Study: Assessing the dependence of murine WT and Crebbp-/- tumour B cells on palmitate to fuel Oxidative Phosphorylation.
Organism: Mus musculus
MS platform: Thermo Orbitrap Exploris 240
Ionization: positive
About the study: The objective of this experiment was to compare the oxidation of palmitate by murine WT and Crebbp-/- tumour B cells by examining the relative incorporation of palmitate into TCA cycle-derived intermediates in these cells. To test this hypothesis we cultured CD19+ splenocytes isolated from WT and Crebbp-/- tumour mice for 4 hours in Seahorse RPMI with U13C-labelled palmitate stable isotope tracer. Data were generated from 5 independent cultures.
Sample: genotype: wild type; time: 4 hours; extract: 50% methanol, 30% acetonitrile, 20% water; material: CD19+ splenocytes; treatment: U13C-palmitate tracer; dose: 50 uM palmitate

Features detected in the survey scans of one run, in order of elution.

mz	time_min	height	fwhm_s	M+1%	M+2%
102.091	6.55	1.1e5	16	-	-
365.550	6.55	8.0e4	9	-	-
198.089	6.55	6.6e4	7	-	-
549.065	6.55	5.0e4	17	-	-
552.060	6.57	3.6e5	19	-	-
607.060	6.57	2.5e5	17	61	57
605.063	6.57	2.2e5	11	-	-
419.552	6.57	1.7e5	13	-	-
78.786	6.57	1.6e5	8	-	-
344.042	6.57	1.4e5	12	-	-
876.071	6.57	1.2e5	20	-	-
450.048	6.57	1.0e5	14	-	-
443.058	6.57	8.4e4	9	-	-
311.549	6.57	8.2e4	10	-	-
341.045	6.57	7.4e4	11	-	-
182.190	6.57	7.3e4	19	-	-
232.044	6.57	5.9e4	14	-	-
470.558	6.57	5.1e4	15	-	-
336.053	6.58	8.2e5	12	-	-
554.057	6.58	3.3e5	18	-	-
79.008	6.58	3.2e5	7	-	-
79.452	6.58	3.2e5	6	-	-
499.057	6.58	2.3e5	11	-	-
445.055	6.58	2.3e5	10	-	-
391.053	6.58	2.0e5	8	-	-
501.054	6.58	2.0e5	10	-	-
289.041	6.58	1.9e5	12	-	-
418.554	6.58	1.9e5	13	-	-
497.060	6.58	1.7e5	11	-	-
662.061	6.58	1.6e5	11	-	-
393.051	6.58	1.6e5	13	-	-
550.063	6.58	1.5e5	7	-	-
442.060	6.58	1.4e5	10	-	-
420.550	6.58	1.3e5	14	-	-
664.058	6.58	9.1e4	12	-	-
220.133	6.58	8.5e4	76	-	-
364.552	6.58	7.9e4	18	-	-
421.549	6.58	7.8e4	13	-	-
366.549	6.58	7.4e4	7	-	-
495.064	6.58	7.2e4	10	-	-
337.051	6.58	6.8e4	12	-	-
363.553	6.58	5.8e4	7	-	-
473.554	6.58	5.6e4	6	-	-
183.035	6.58	5.0e4	10	-	-
713.566	6.58	4.9e4	8	-	-
611.055	6.58	4.8e4	9	-	-
285.047	6.60	9.2e5	11	-	-
707.076	6.60	9.1e5	11	7	-
287.044	6.60	7.0e5	10	-	-
283.050	6.60	6.4e5	11	-	-
342.044	6.60	5.9e5	11	-	-
446.054	6.60	5.5e5	13	32	56
721.056	6.60	5.3e5	12	-	-
147.092	6.60	4.6e5	7	-	-
553.059	6.60	4.0e5	18	-	-
444.057	6.60	3.7e5	15	-	-
660.064	6.60	2.2e5	10	-	-
658.067	6.60	2.1e5	10	-	-
79.674	6.60	1.9e5	10	-	-
213.101	6.60	1.8e5	9	-	-
874.074	6.60	1.6e5	18	-	-
873.076	6.60	1.6e5	19	-	-
656.070	6.60	1.5e5	11	-	-
723.053	6.60	1.3e5	11	-	-
872.077	6.60	1.3e5	18	-	-
503.051	6.60	9.3e4	13	-	-
871.078	6.60	8.6e4	18	-	-
389.057	6.60	8.4e4	10	-	-
79.896	6.60	8.3e4	10	-	-
230.047	6.60	6.8e4	11	-	-
870.080	6.60	4.9e4	18	-	-
146.118	6.61	6.1e5	7	8	-
555.056	6.61	1.9e5	18	-	-
312.547	6.61	1.0e5	10	-	-
603.066	6.61	9.9e4	14	-	-
213.016	6.61	7.3e4	6	-	-
712.568	6.61	4.6e4	14	-	-
877.069	6.63	7.9e4	20	72	-
166.053	6.66	1.9e5	7	-	-
380.149	6.66	1.5e5	7	-	-
290.002	6.66	4.9e4	26	-	-
147.092	6.67	4.3e5	13	-	-
215.094	6.67	2.8e5	15	-	-
229.122	6.67	1.0e5	6	-	-
343.006	6.67	7.9e4	5	-	-
714.029	6.67	7.7e4	5	-	-
212.054	6.67	7.7e4	25	-	-
871.152	6.67	5.9e4	13	-	-
718.023	6.69	1.8e5	5	-	-
716.026	6.69	1.5e5	6	-	-
294.033	6.69	1.2e5	12	-	-
869.155	6.69	4.7e4	8	-	-
313.176	6.70	2.8e5	110	17	-
416.028	6.70	7.8e4	38	-	-
368.600	6.70	7.2e4	5	-	-
80.948	6.70	5.4e4	9	-	-
139.050	6.70	5.0e4	80	-	-
207.065	6.70	4.4e4	8	-	-
239.139	6.72	6.5e5	499	-	-
292.036	6.72	3.8e5	10	-	-
323.175	6.72	2.5e5	9	-	-
314.269	6.72	4.6e4	25	-	-
118.086	6.74	8.9e5	6	-	-
365.207	6.74	3.9e5	499	-	-
474.144	6.74	1.1e5	6	49	-
246.134	6.74	1.0e5	57	-	-
505.120	6.74	8.8e4	14	-	-
351.991	6.74	8.2e4	6	-	-
388.197	6.74	7.4e4	25	-	-
299.258	6.74	6.3e4	33	-	-
338.342	6.74	5.6e4	53	-	-
561.082	6.74	5.0e4	9	-	-
240.123	6.74	4.6e4	39	-	-
256.166	6.74	4.5e4	28	-	-
333.169	6.75	4.2e5	26	16	-
503.124	6.75	2.2e5	16	-	-
193.133	6.75	1.3e5	75	-	-
401.195	6.75	7.5e4	25	-	-
425.363	6.75	7.0e4	39	-	-
326.160	6.75	6.5e4	10	-	-
149.023	6.75	5.2e4	29	-	-
236.128	6.75	5.1e4	86	-	-
89.071	6.75	4.6e4	55	-	-
547.131	6.75	4.5e4	12	-	-
247.058	6.77	4.3e5	8	-	-
228.123	6.77	1.4e5	59	-	-
269.040	6.77	1.0e5	7	-	-
349.994	6.77	8.3e4	9	-	-
244.118	6.77	8.0e4	63	-	-
421.233	6.77	5.4e4	44	-	-
224.092	6.77	4.7e4	19	-	-
184.097	6.77	4.5e4	14	-	-
212.088	6.78	6.5e5	19	-	-
240.142	6.78	9.5e4	37	-	-
144.066	6.78	5.1e4	24	-	-
580.687	6.78	5.0e4	18	-	-
480.128	6.80	9.7e4	8	-	-
214.127	6.80	6.4e4	21	-	-
118.086	6.81	8.9e5	5	-	-
405.173	6.81	9.9e4	28	-	-
212.082	6.81	9.8e4	10	-	-
336.181	6.81	9.1e4	74	-	-
634.271	6.81	8.7e4	35	-	-
616.177	6.81	6.4e4	21	-	-
388.342	6.81	6.0e4	91	-	-
391.284	6.83	1.1e5	86	-	-
212.138	6.83	1.1e5	19	-	-
212.118	6.83	7.3e4	6	-	-
370.186	6.83	6.6e4	22	-	-
152.093	6.83	6.4e4	30	-	-
453.152	6.83	5.6e4	13	-	-
342.202	6.83	5.1e4	22	-	-
486.281	6.84	1.6e5	40	-	-
271.227	6.84	5.5e4	33	-	-
149.060	6.84	5.2e4	43	-	-
144.102	6.84	4.7e4	66	-	-
88.076	6.86	2.4e5	12	-	-
205.068	6.86	1.1e5	19	-	-
199.108	6.86	4.9e4	8	-	-
212.065	6.86	4.5e4	15	-	-
103.087	6.87	4.8e5	4	-	-
85.076	6.87	3.1e5	5	-	-
172.097	6.87	6.7e4	92	-	-
579.688	6.87	6.1e4	27	66	-
336.148	6.87	5.6e4	27	-	-
211.133	6.87	4.5e4	36	-	-
118.086	6.89	8.0e5	7	-	-
172.116	6.89	4.3e5	64	-	-
426.182	6.89	6.0e4	40	-	-
213.105	6.89	4.8e4	9	-	-
536.641	6.89	4.7e4	11	-	-
392.288	6.89	4.7e4	13	-	-
100.039	6.89	4.6e4	43	-	-
190.107	6.90	3.3e5	70	9	-
192.138	6.90	2.1e5	56	-	-
96.064	6.90	1.3e5	153	-	-
243.149	6.90	8.5e4	35	-	-
291.069	6.90	7.6e4	33	-	-
185.117	6.90	5.2e4	43	-	-
445.153	6.90	4.9e4	6	-	-
520.130	6.90	4.9e4	18	-	-
259.092	6.92	1.4e5	9	-	-
316.069	6.92	6.8e4	42	-	-
645.127	6.92	6.8e4	36	-	-
261.121	6.92	6.3e4	36	-	-
84.081	6.92	5.8e4	67	-	-
181.122	6.92	5.2e4	43	-	-
172.152	6.92	4.5e4	27	-	-
399.213	6.92	4.4e4	9	-	-
147.092	6.94	4.1e5	56	-	-
225.124	6.94	5.7e4	40	-	-
102.128	6.95	2.4e5	14	-	-
434.167	6.95	1.6e5	21	44	-
419.316	6.95	5.8e4	43	-	-
151.131	6.95	5.6e4	36	-	-
253.180	6.95	4.6e4	28	-	-
550.709	6.97	2.7e5	27	-	-
180.087	6.97	9.1e4	49	-	-
200.128	6.97	5.2e4	14	-	-
596.217	6.97	4.6e4	11	-	-
